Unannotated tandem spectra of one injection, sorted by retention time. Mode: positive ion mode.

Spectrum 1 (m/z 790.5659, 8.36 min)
50-100%: 184.0736
10-50%: 731.5033 790.5699
0-10%: 125.0019 146.9796 185.0765 603.5338 729.4900 732.5020

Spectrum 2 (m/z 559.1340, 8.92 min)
50-100%: 559.1300
0-10%: 128.9519 158.9665

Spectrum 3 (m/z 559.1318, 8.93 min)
50-100%: 559.1320
0-10%: 128.9541

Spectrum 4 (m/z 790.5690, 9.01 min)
50-100%: 184.0734
10-50%: 146.9822 731.5009
0-10%: 124.9994 185.0782 198.9756 603.5308 607.5090 732.4998 790.5670

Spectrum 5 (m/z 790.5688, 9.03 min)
50-100%: 184.0741
10-50%: 731.4969 790.5762
0-10%: 146.9819 185.0776 603.5323 607.5118 732.4997

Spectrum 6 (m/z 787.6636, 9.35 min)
50-100%: 184.0731
10-50%: 146.9819 731.5008 732.4930
0-10%: 86.0963 185.0806 200.9492 607.5011 729.4904

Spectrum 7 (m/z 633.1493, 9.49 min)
50-100%: 633.1483
0-10%: 226.9512

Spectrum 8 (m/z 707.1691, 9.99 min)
50-100%: 707.1683
0-10%: 563.5017

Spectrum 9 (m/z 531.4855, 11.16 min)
50-100%: 531.4877
10-50%: 158.9642 226.9499
0-10%: 90.9779 195.9696 200.9528

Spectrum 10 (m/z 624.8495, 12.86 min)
50-100%: 622.0296
10-50%: 540.0053 623.0305
0-10%: 158.9636 216.9220 226.9515 475.9944 477.9914 541.0168 558.0193

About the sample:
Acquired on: maXis
Method: C18 RP-UHPLC, positive ESI, maXis Impact
Run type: blank
Project: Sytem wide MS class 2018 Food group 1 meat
